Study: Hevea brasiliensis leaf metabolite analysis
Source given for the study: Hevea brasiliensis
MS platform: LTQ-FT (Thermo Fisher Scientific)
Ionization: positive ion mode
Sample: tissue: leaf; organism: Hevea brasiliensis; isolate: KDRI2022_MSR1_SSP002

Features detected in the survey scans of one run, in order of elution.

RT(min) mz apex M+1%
9.44 308.091 3.0e5 16
9.44 308.089 5.8e4 13
9.44 500.118 3.6e4 -
9.47 256.043 2.6e4 -
9.50 615.036 1.5e5 18
9.50 407.043 1.5e5 17
9.50 807.064 8.3e4 24
9.50 404.035 6.2e4 -
9.50 500.049 5.6e4 37
9.50 215.016 5.0e4 -
9.50 308.021 4.2e4 28
9.50 210.061 3.3e4 -
9.50 596.062 3.2e4 -
9.50 402.088 3.0e4 -
9.53 429.025 3.1e4 -
9.53 621.053 2.9e4 -
9.53 829.046 2.9e4 25
9.91 235.181 5.4e4 -
10.67 235.181 5.3e4 15
10.85 380.032 2.8e4 22
10.94 378.035 9.2e4 17
11.77 235.181 4.5e4 -
11.79 378.035 8.9e4 18
11.99 235.181 3.8e4 -
12.38 380.032 2.8e4 -
12.47 532.187 3.3e4 21
12.47 537.143 3.0e4 30
12.47 380.032 2.8e4 -
13.00 235.181 4.4e4 -
13.00 380.032 3.5e4 21
13.20 235.181 3.7e4 -
13.28 399.126 4.5e4 7
13.31 308.001 2.9e4 -
13.34 399.126 6.4e4 14
13.34 394.171 3.8e4 17
13.48 355.064 8.6e4 16
13.48 380.032 3.5e4 -
13.50 350.108 4.9e4 12
13.50 687.139 3.6e4 23
13.53 355.064 9.1e4 15
13.53 235.181 3.8e4 -
13.64 235.181 4.2e4 -
13.75 235.181 4.6e4 21
14.09 235.181 4.6e4 -
14.11 380.032 3.5e4 -
14.41 399.126 1.2e5 12
14.41 394.171 7.2e4 15
14.41 380.032 3.3e4 21
14.44 235.181 5.8e4 18
14.52 378.035 9.7e4 -
14.52 529.180 7.3e4 23
14.52 353.146 5.9e4 -
14.52 467.210 5.6e4 16
14.52 464.202 5.4e4 32
14.52 538.127 4.4e4 13
14.52 308.001 4.1e4 -
14.52 286.126 3.3e4 -
14.55 432.148 3.4e4 18
14.55 526.210 3.2e4 50
14.55 415.154 3.1e4 -
14.55 575.257 3.1e4 -
14.55 427.192 2.8e4 15
14.60 591.226 2.8e4 21
14.63 364.160 1.6e5 14
14.63 715.242 7.0e4 31
14.66 369.116 1.7e5 17
14.66 369.106 3.6e4 18
14.66 364.151 3.1e4 15
14.66 710.287 2.7e4 28
14.66 364.157 2.7e4 -
14.72 235.181 5.1e4 17
14.86 390.639 1.3e5 29
14.86 579.171 9.7e4 18
14.86 637.760 2.7e4 45
14.91 495.219 5.4e5 23
14.91 637.745 4.9e5 55
14.91 517.201 3.6e5 25
14.91 761.299 3.1e5 58
14.91 270.095 2.7e5 12
14.91 265.140 1.7e5 11
14.91 512.245 1.5e5 21
14.91 495.202 9.7e4 24
14.91 637.718 9.2e4 52
14.91 761.260 7.1e4 56
14.91 265.135 6.8e4 7
14.91 517.183 6.1e4 26
14.91 638.237 4.9e4 -
14.91 265.138 4.8e4 10
14.91 514.175 4.7e4 40
14.91 522.178 3.7e4 44
14.91 506.203 3.4e4 55
14.91 559.189 2.9e4 -
14.95 514.192 2.9e5 56
14.95 270.090 8.3e4 7
14.95 270.093 6.7e4 9
14.95 761.284 6.5e4 60
14.95 884.852 6.1e4 82
14.95 629.756 5.1e4 68
14.95 311.122 4.4e4 -
14.95 585.188 3.5e4 23
